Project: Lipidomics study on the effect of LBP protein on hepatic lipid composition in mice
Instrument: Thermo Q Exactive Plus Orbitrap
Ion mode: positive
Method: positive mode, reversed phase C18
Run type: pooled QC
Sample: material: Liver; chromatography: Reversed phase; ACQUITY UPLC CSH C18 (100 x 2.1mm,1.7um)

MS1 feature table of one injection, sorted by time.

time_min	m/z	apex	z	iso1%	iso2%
15.75	999.8162	5.4e5	-	-	-
15.75	235.9371	5.1e5	-	-	-
15.77	1000.8065	8.8e6	1	61	-
15.77	962.8215	3.6e6	1	59	-
15.77	976.8355	3.1e6	1	76	-
15.77	223.1819	1.8e6	-	-	-
15.77	369.3529	1.7e6	1	40	-
15.77	223.1887	1.1e6	-	-	-
15.77	223.4328	1.1e6	-	-	-
15.77	223.4394	8.7e5	-	-	-
15.77	235.6860	8.5e5	-	-	-
15.77	1013.8412	7.6e5	-	-	-
15.77	877.7879	7.4e5	-	-	-
15.77	339.2907	7.3e5	-	-	-
15.77	986.8803	7.1e5	-	-	-
15.77	571.4742	5.5e5	-	-	-
15.77	686.2054	3.7e5	-	-	-
15.78	1473.9792	8.9e6	1	91	51
15.78	778.6949	3.0e6	1	56	26
15.78	367.2516	1.1e6	-	-	-
15.78	367.5026	1.0e6	-	-	-
15.78	959.7860	6.9e5	-	-	-
15.81	988.8376	5.0e6	1	79	-
15.81	1020.8078	4.0e6	1	88	-
15.81	229.6857	3.6e6	-	-	-
15.81	229.9366	2.6e6	-	-	-
15.81	229.6931	2.4e6	2	27	-
15.81	899.7783	1.7e6	-	-	-
15.81	939.6877	1.7e6	-	-	-
15.81	1158.9080	1.5e6	1	58	-
15.81	229.9438	1.4e6	-	-	-
15.81	966.7592	1.3e6	1	84	-
15.81	337.2749	1.1e6	-	-	-
15.81	1553.1205	8.1e5	1	132	-
15.81	636.5585	5.1e5	-	-	-
15.82	886.7527	9.4e6	1	64	-
15.82	627.5383	6.3e6	1	45	-
15.82	1002.8575	4.3e6	1	76	-
15.82	804.7110	4.1e6	1	55	21
15.82	912.7627	2.8e6	1	81	-
15.82	969.8359	1.2e6	1	60	-
15.82	960.8037	1.1e6	-	-	-
15.82	936.8071	8.8e5	-	-	-
15.82	935.7882	8.8e5	-	-	-
15.84	880.7437	7.4e6	1	64	-
15.84	1478.0148	5.3e6	1	86	37
15.84	269.2274	5.0e6	1	22	-
15.84	1014.8550	4.8e6	1	74	27
15.84	236.1896	3.5e6	-	-	-
15.84	1028.8700	3.4e6	1	72	-
15.84	236.4405	2.6e6	-	-	-
15.84	236.1972	2.3e6	-	-	-
15.84	942.8106	1.8e6	1	72	-
15.84	966.7080	1.6e6	1	51	-
15.84	597.4911	9.7e5	-	-	-
15.84	921.8305	9.7e5	-	-	-
15.84	311.2590	5.1e5	-	-	-
15.86	949.7296	1.0e7	1	65	21
15.86	930.7594	3.3e6	1	61	-
15.86	625.5224	3.2e6	1	59	-
15.86	236.4479	1.5e6	-	-	-
15.88	1499.9967	2.4e6	1	80	47
15.90	1230.3592	7.2e6	1	112	106
15.90	863.6957	4.2e6	1	64	-
15.90	938.7796	2.6e6	1	83	-
15.90	956.7754	2.4e6	1	83	-
15.90	1244.3648	1.6e6	-	-	-
15.90	821.6664	1.6e6	-	-	-
15.90	311.2227	5.9e5	-	-	-
15.92	1229.3516	4.4e6	-	-	-
15.92	242.1898	3.1e6	-	-	-
15.92	999.7466	2.7e6	1	58	-
15.92	1053.8757	2.3e6	-	-	-
15.92	1022.8203	2.2e6	-	-	-
15.92	242.4408	2.2e6	-	-	-
15.92	989.7034	2.1e6	-	-	-
15.92	242.1976	1.6e6	-	-	-
15.92	279.0944	1.6e6	-	-	-
15.92	1521.0598	1.4e6	1	130	-
15.94	952.8377	7.4e6	1	62	-
15.94	938.8276	6.4e6	1	74	22
15.94	217.1821	4.1e6	2	19	-
15.94	925.7915	2.2e6	-	-	-
15.94	852.7189	1.0e6	-	-	-
15.96	872.7594	5.1e6	-	-	-
15.96	217.4329	2.5e6	-	-	-
15.96	889.6713	2.3e6	1	50	-
15.96	778.6953	2.1e6	-	-	-
15.96	217.1888	2.0e6	2	35	-
15.96	217.4395	1.3e6	-	-	-
15.96	1750.4222	1.1e6	1	124	-
15.96	635.5469	8.7e5	-	-	-
15.96	518.4074	6.4e5	-	-	-
15.97	847.6836	1.0e7	1	69	-
15.97	758.7426	4.3e6	-	-	-
15.97	926.8209	3.4e6	1	57	-
15.97	912.8103	3.0e6	1	78	-
15.97	210.6785	1.8e6	-	-	-
15.97	210.9296	1.1e6	-	-	-
15.97	863.6560	1.0e6	-	-	-
